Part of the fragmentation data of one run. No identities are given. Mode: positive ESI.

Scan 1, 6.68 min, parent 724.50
112.894 300
457.219 247
545.264 192
554.543 155
635.355 208
663.356 170
664.410 212
668.314 170
683.411 215
697.347 174
700.207 174
700.349 174
701.421 329
701.516 175
703.280 524
706.432 175
708.304 175
709.249 219
710.258 307
710.484 220
711.423 308
712.349 441
713.996 396
714.346 177
714.395 221
715.239 267
716.314 220
717.281 356
718.327 177
719.383 999
720.340 467
720.661 310
721.339 177

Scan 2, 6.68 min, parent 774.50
112.894 319
206.977 300
281.054 420
305.161 170
321.127 463
679.352 218
750.456 497
751.439 363
752.404 380
754.508 384
755.410 343
756.511 250
758.221 826
758.348 172
759.205 462
759.354 656
760.198 538
761.212 306
762.264 191
763.212 268
764.208 173
764.428 388
765.289 307
765.408 482
765.468 384
766.223 290
766.422 999
769.411 251
770.225 541
771.365 484
772.329 231
772.480 175

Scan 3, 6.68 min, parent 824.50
112.895 359
281.046 428
695.156 337
800.845 547
801.231 814
804.554 362
805.724 363
806.498 544
808.449 999
809.439 545
810.228 364
810.446 685
811.861 819
813.403 820
813.852 594
814.322 639
814.393 549
814.489 365
814.846 732
815.362 877
816.423 913
817.405 365
819.282 828
820.289 509
822.171 366
822.517 641

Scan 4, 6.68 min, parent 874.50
112.896 176
706.406 589
802.409 208
851.667 214
852.318 481
852.443 267
852.792 321
853.469 321
856.256 405
857.867 624
858.389 539
858.905 215
859.254 322
859.441 215
860.261 215
860.901 215
861.384 322
861.517 999
861.930 323
862.509 649
863.507 490
865.463 215
868.057 216
870.392 327
871.222 216

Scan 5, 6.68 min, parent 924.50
112.898 244
878.298 270
901.237 240
902.248 517
902.642 410
903.156 274
903.400 479
904.582 517
905.521 548
906.268 999
906.567 548
907.255 828
907.809 548
908.354 754
909.252 519
910.265 549
910.487 275
912.237 345
912.931 416
913.899 275
914.234 729
915.129 620
917.386 620
917.587 552
918.447 415
921.086 276
922.036 760
922.175 276
922.990 276

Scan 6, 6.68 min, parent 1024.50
527.277 120
898.273 314
975.431 164
978.061 328
979.480 246
1001.434 331
1001.815 166
1002.262 332
1002.451 833
1003.644 249
1004.785 332
1004.960 498
1005.887 166
1006.126 249
1006.558 332
1007.574 332
1008.970 166
1009.056 250
1010.254 166
1010.496 999
1010.721 166
1013.470 167
1014.394 334
1015.465 250
1017.975 505
1018.237 501
1018.390 251
1018.435 334
1019.742 251
1020.342 418
1020.631 335

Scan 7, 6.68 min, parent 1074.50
206.979 139
1028.940 155
1053.869 282
1055.492 219
1056.460 221
1063.453 999
1064.274 220
1064.433 127
1064.471 538
1065.084 126
1065.458 316
1067.695 126
1068.082 253
1068.296 221
1068.498 334
1068.681 316
1069.024 158
1069.236 126
1070.396 284
1072.696 302

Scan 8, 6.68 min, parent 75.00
51.022 54
53.002 78
53.039 32
55.055 69
56.048 43
58.065 41
58.881 81
59.049 999
60.047 55
60.061 20
60.080 31
61.028 170
63.996 21
65.039 61
67.053 44
69.043 210
70.069 22
72.079 53
73.064 38

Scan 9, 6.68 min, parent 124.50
55.055 107
56.047 56
58.029 126
58.066 888
59.051 298
59.073 412
65.039 259
66.033 61
67.056 94
68.986 49
70.066 108
72.080 152
73.066 178
77.037 118
79.053 106
80.050 53
81.061 62
84.045 73
86.060 51
86.096 79
91.053 119
93.068 48
100.076 60
103.055 101
107.076 87
109.013 140
109.073 52
113.103 42
114.091 490
117.064 82
118.086 999
119.086 61
120.082 65
121.032 197
121.090 76
122.097 82

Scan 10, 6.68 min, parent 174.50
55.054 352
67.055 294
69.069 302
70.064 337
72.081 622
73.064 579
84.957 288
91.054 318
93.065 457
98.060 320
103.037 307
105.067 435
107.083 365
113.071 300
114.092 377
115.053 314
116.061 326
117.064 414
118.071 623
120.081 541
128.048 309
131.082 300
133.029 301
133.067 802
135.043 775
135.100 374
143.071 398
143.116 289
146.059 499
147.067 415
149.023 999
150.055 284
159.074 471
162.111 846
163.038 542
165.081 334

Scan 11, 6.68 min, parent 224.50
91.053 84
93.067 104
103.053 235
115.054 99
117.063 102
118.065 196
119.086 76
120.081 999
121.082 154
129.068 95
130.065 72
131.048 113
132.081 80
133.087 87
136.074 81
144.079 118
145.100 78
146.060 309
147.067 84
149.022 218
149.060 87
159.062 173
161.106 193
165.054 122
166.084 140
177.128 82
188.069 385
197.132 80
205.104 76
205.157 393
206.162 91
207.114 857
208.115 162
219.173 79
220.182 154
222.120 96

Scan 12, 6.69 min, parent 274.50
57.071 47
86.059 32
87.042 51
89.060 757
90.064 30
121.027 75
124.076 33
128.069 30
131.072 38
133.087 579
134.091 73
136.063 74
149.024 999
150.028 114
151.095 46
152.107 145
175.104 54
177.114 377
178.113 58
195.122 151
205.090 98
207.118 39
221.142 66
222.149 32
237.162 99
239.152 119
240.155 41
251.148 46
253.147 47
255.173 171
256.177 40
258.110 31
261.137 37
265.163 69
269.151 32
270.150 43

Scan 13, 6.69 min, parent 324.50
87.045 38
89.060 250
103.041 106
131.069 40
133.085 304
134.088 31
147.067 32
163.094 32
175.096 58
177.112 135
191.090 28
195.123 25
235.118 26
239.147 34
251.148 83
261.129 31
265.127 61
279.142 44
283.174 578
284.179 204
285.182 42
297.154 343
298.157 58
300.205 42
301.209 24
305.157 677
306.158 153
307.108 22
307.167 22
308.196 37
311.134 50
314.182 48
319.135 178
320.140 47
321.130 999
322.134 227

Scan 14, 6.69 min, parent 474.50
147.065 277
207.031 202
221.086 291
281.052 243
282.060 99
295.105 158
305.153 133
341.023 542
342.021 234
343.019 148
355.073 130
369.124 253
370.126 103
416.219 102
429.091 327
430.101 151
443.213 222
444.228 200
445.124 638
446.123 278
447.123 147
451.211 474
452.209 191
453.177 210
459.175 178
460.180 126
461.270 260
462.150 123
462.270 182
463.175 123
464.216 112
465.200 622
466.197 161
467.190 999
468.197 307
469.205 154

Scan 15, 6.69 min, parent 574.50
505.304 231
506.313 90
543.262 133
552.232 57
553.213 129
554.301 63
555.166 53
555.221 145
556.289 132
557.232 169
557.285 82
558.274 103
559.201 48
559.258 370
560.259 127
560.355 45
561.274 999
562.152 75
562.271 342
563.151 53
563.278 186
564.278 66
565.222 95
566.266 48
569.220 168
570.316 59
571.243 209
571.315 51
572.294 107

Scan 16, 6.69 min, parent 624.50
221.082 190
281.053 151
355.066 495
356.072 149
357.064 205
527.279 84
543.258 85
588.349 109
601.243 90
602.275 86
602.354 82
603.279 97
606.351 99
607.205 127
607.256 86
608.325 103
609.365 86
610.177 829
610.304 111
611.194 999
612.177 585
613.188 235
614.207 173
614.357 186
615.197 83
615.260 203
616.233 99
616.367 248
617.256 79
619.367 87

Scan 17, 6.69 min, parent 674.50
206.983 103
341.022 293
355.061 142
429.085 379
431.096 148
569.285 119
614.316 159
651.325 211
652.345 183
653.366 679
654.333 999
655.350 248
656.309 220
656.361 470
657.279 395
658.335 147
658.425 268
658.452 138
659.264 129
659.345 147
659.461 250
662.324 110
663.227 128
665.308 129
667.377 277
668.328 129
669.306 316
669.362 419
670.340 650
671.321 410
672.342 577

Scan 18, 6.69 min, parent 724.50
112.895 399
206.980 556
320.719 305
524.185 310
525.155 414
543.189 608
561.187 481
635.305 398
654.341 519
671.351 468
701.288 539
701.417 389
703.315 331
704.226 419
704.385 359
706.442 423
708.296 632
710.416 301
711.304 361
712.442 361
713.300 999
715.253 305
715.344 302
716.329 668
718.315 457
718.373 302
719.381 855
721.266 578
721.389 545
722.296 364

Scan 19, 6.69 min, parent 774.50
283.010 199
503.125 311
750.458 999
751.273 218
751.456 544
753.293 328
753.378 253
754.425 419
754.901 217
755.487 326
756.357 290
757.499 255
758.263 256
759.237 547
759.381 383
760.220 292
760.321 256
763.342 310
764.209 604
764.440 384
765.202 310
765.431 550
766.430 772
767.422 475
768.429 201
769.331 329
769.494 937
770.353 402
770.871 498
771.336 572

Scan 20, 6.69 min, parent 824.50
206.979 395
628.447 310
630.473 311
668.461 483
688.444 390
802.202 491
806.123 281
806.354 352
807.904 320
808.474 957
809.200 282
811.499 353
813.325 641
814.378 745
814.435 424
815.370 424
815.888 495
816.447 283
818.886 354
819.274 607
819.318 354
820.285 284
821.387 999
822.843 537

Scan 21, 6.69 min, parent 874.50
112.897 96
498.584 111
736.349 108
756.404 109
822.365 143
830.338 200
852.137 145
852.318 145
852.879 290
853.324 116
854.430 116
855.595 116
856.686 145
857.231 160
857.363 320
858.382 410
858.923 175
859.499 117
859.611 176
859.880 146
860.377 146
860.887 175
861.396 132
861.515 999
862.482 191
862.531 147
864.370 234
865.370 380
866.439 205
867.483 117
869.889 147
870.370 117

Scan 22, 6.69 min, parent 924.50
112.894 265
281.009 214
702.376 194
864.304 161
900.276 329
900.641 164
901.989 165
904.557 220
907.796 275
908.253 526
908.754 165
908.813 165
909.252 220
909.435 165
910.291 221
911.404 165
912.235 552
914.369 221
916.446 221
917.357 166
918.465 388
919.484 277
921.467 166
922.008 999

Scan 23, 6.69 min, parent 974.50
112.898 297
114.902 277
206.991 431
245.082 402
281.018 143
878.312 507
912.581 388
922.261 260
946.329 526
950.742 396
951.803 264
953.773 264
953.912 528
954.728 396
954.933 999
955.372 397
957.405 265
957.449 200
957.798 529
958.935 662
959.418 397
960.510 662
960.764 530
960.948 265
962.511 398
964.471 266
964.707 531
966.364 334
966.638 532
967.486 399
968.141 266
968.373 399
970.273 400
972.434 267

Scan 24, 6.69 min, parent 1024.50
112.896 294
114.893 350
850.604 291
874.328 664
962.494 232
1002.320 237
1003.308 598
1003.528 395
1004.472 598
1005.157 479
1007.876 599
1009.944 238
1010.258 238
1010.303 317
1012.459 477
1012.567 238
1012.832 397
1013.443 318
1013.556 636
1014.262 318
1014.563 239
1014.882 999
1016.413 318
1017.759 239
1017.949 319
1018.597 638
1020.523 399

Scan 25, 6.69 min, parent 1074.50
864.308 72
924.449 75
959.652 76
1031.461 79
1052.036 160
1052.448 180
1053.153 80
1056.191 70
1056.391 100
1056.441 121
1057.452 160
1061.134 80
1062.498 181
1063.457 999
1064.453 243
1064.516 152
1065.475 333
1067.890 326
1068.071 81
1068.485 244
1068.874 91
1069.255 81
1070.826 81
1072.092 141

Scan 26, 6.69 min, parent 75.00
53.003 99
53.038 71
55.054 42
56.049 37
58.070 32
59.050 999
60.047 77
61.029 147
65.040 30
69.045 125
72.080 41
73.063 26

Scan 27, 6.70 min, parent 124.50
55.053 128
58.027 144
58.064 762
59.048 464
59.072 169
61.030 85
65.037 268
67.036 68
69.070 58
70.063 155
72.083 87
73.063 115
77.037 208
79.052 79
80.051 62
81.064 69
84.046 58
84.957 94
85.077 70
91.052 98
93.059 178
94.065 55
95.081 62
103.050 90
107.069 52
108.078 100
109.012 187
109.076 133
114.089 508
115.073 68
118.059 190
118.084 999
119.083 105
121.025 85
121.073 56
122.092 169

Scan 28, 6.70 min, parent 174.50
59.048 262
69.069 272
71.049 223
72.080 437
73.064 249
89.060 203
93.066 262
112.113 221
117.061 286
118.065 213
118.083 331
119.083 213
120.081 367
121.029 243
126.094 246
128.050 308
133.063 684
135.044 726
135.102 220
142.075 210
143.070 286
144.077 302
145.067 272
146.059 502
147.069 345
148.096 226
149.023 958
157.076 237
158.093 421
159.078 214
160.093 207
161.094 216
162.111 999
163.036 654
170.096 239
171.106 239

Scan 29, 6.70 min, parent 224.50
91.054 107
93.069 110
103.056 207
107.050 81
115.056 104
117.063 87
118.065 225
120.081 999
121.083 167
131.053 92
132.081 90
136.076 88
144.082 141
146.061 266
149.025 289
158.029 80
159.067 187
161.107 167
165.057 112
166.086 128
177.129 84
188.073 465
189.079 91
200.133 97
201.113 113
204.118 88
205.157 408
207.037 100
207.112 888
208.118 189
209.144 119
211.107 83
214.087 112
217.107 82
219.175 118
220.182 110

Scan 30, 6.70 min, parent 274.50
57.068 32
86.058 25
87.042 21
89.058 498
90.062 22
98.059 39
103.038 26
112.075 35
121.026 57
124.076 25
131.077 27
133.086 528
134.091 45
136.060 48
149.022 999
150.025 84
151.027 20
151.098 35
152.107 102
170.118 28
175.112 30
177.112 214
178.110 30
195.120 63
201.048 27
205.088 48
207.108 22
221.131 44
235.121 26
237.160 71
239.149 88
255.169 98
261.137 25
265.162 37
267.145 23
269.151 29

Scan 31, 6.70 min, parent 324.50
89.059 223
103.038 91
131.069 45
133.084 290
134.088 38
147.064 30
163.095 37
175.095 44
177.110 188
178.113 34
191.091 35
195.122 67
207.118 29
239.148 45
251.148 76
265.128 82
279.140 51
283.173 653
284.177 266
285.181 87
297.154 398
298.157 89
300.198 77
305.156 645
306.158 118
307.107 25
307.162 24
308.191 49
309.119 27
311.134 60
314.182 51
317.110 25
319.134 214
320.124 33
321.129 999
322.134 277

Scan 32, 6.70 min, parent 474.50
147.065 191
207.035 186
221.087 382
223.074 137
281.056 147
295.108 240
305.165 189
341.021 451
342.025 219
343.012 127
369.122 316
370.125 120
371.122 129
394.238 124
427.223 120
429.090 538
430.098 334
431.088 195
443.225 219
445.123 626
445.235 118
446.123 575
447.123 257
451.216 752
452.214 150
453.174 305
459.174 129
460.189 120
461.279 331
462.204 130
464.212 134
465.194 552
466.209 122
467.193 999
468.200 213
469.191 185

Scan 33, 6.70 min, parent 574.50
305.145 37
487.284 52
503.284 61
505.296 156
506.306 70
534.333 52
543.254 87
551.273 50
552.204 41
553.219 57
554.310 59
555.214 65
555.272 71
556.215 39
556.305 44
557.227 132
557.276 51
557.323 37
558.275 83
559.255 352
560.264 72
560.312 68
561.266 999
562.169 55
562.265 291
563.157 65
563.270 125
564.270 51
565.191 65
566.303 46
569.209 79
569.280 46
571.234 229
572.257 51

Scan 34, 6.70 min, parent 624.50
221.082 151
266.998 75
281.052 167
355.067 694
356.068 207
357.069 142
415.031 93
487.312 70
489.056 66
527.288 159
528.287 141
545.290 111
591.281 67
601.251 87
601.298 68
602.254 97
602.330 117
603.264 190
604.356 103
606.307 73
609.223 132
610.183 732
610.310 94
611.197 999
612.187 428
612.354 117
613.194 261
613.267 94
614.188 108
614.362 143
615.249 113
616.371 385
617.255 84
617.372 158
620.337 69
622.328 88

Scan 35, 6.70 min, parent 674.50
206.982 108
221.083 158
223.081 116
282.051 165
283.046 179
341.016 232
342.017 101
355.071 148
429.091 514
430.087 245
431.086 122
432.085 97
638.357 228
652.328 120
653.362 633
654.336 927
654.401 111
655.361 564
656.348 999
657.189 161
657.253 302
657.355 181
658.317 483
660.285 121
660.451 100
661.381 140
662.401 261
663.341 151
664.377 141
664.730 121
668.234 203
669.335 529
670.334 378
671.316 386
672.236 162
672.348 735

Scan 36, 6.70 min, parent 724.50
112.897 491
206.982 460
389.130 430
446.153 999
524.184 408
525.162 323
543.168 296
549.279 477
561.190 636
562.194 365
633.221 448
634.326 640
635.324 291
654.344 360
701.288 644
701.425 406
702.365 943
703.334 612
706.427 541
708.241 683
708.309 545
710.348 678
711.383 718
713.294 340
713.351 545
715.272 340
716.303 408
717.317 409
719.381 857

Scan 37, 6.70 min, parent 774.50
221.083 150
305.158 186
321.130 362
503.116 155
679.352 166
750.444 377
751.375 319
751.462 276
752.394 189
753.395 218
756.494 190
757.397 189
757.496 249
758.222 424
758.358 306
759.238 525
759.384 234
760.202 381
760.663 175
760.906 131
761.244 220
763.204 176
764.218 999
764.350 161
764.427 660
765.228 410
765.441 455
766.426 735
769.059 175
769.485 544
770.219 309
770.851 308
771.219 146
771.321 146

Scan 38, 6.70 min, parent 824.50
112.894 564
206.989 523
355.068 569
572.524 504
658.290 387
688.425 395
802.418 512
803.408 471
804.346 855
804.474 646
807.104 342
808.203 514
808.324 771
810.349 343
810.430 600
811.495 515
814.196 430
814.346 478
814.412 344
814.873 518
815.873 430
817.585 431
818.320 603
818.508 391
819.279 999
819.484 345
821.352 653

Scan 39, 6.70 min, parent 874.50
206.981 115
660.437 217
702.406 100
774.461 104
778.351 105
822.356 242
846.284 109
851.205 207
852.136 137
852.169 110
852.445 137
853.381 137
856.376 125
856.677 110
857.892 220
858.379 414
858.770 110
859.847 111
860.337 330
861.401 110
861.522 999
862.311 165
862.533 471
863.523 444
864.947 110
866.435 110
867.424 111
867.570 359
868.146 111
868.435 277
868.889 138
871.242 168
872.172 111

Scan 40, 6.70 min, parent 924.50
112.898 560
114.901 304
206.980 325
357.066 283
650.811 381
718.641 301
720.382 401
868.092 999
880.450 444
901.437 673
902.273 786
906.241 566
906.303 338
906.430 338
906.501 338
907.398 338
908.308 338
908.432 453
911.399 451
914.949 452
916.069 453
921.844 340
922.013 400
922.354 454

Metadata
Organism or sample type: Homo sapiens
Instrument: TripleTOF 5600+
This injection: method: SWATH positive mode; clinical group: NASH without carcinoma; material: serum
Dataset: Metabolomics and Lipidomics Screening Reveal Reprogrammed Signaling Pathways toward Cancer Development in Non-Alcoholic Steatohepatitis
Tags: NASH, HCC, Cancer, Metabolomics
MassIVE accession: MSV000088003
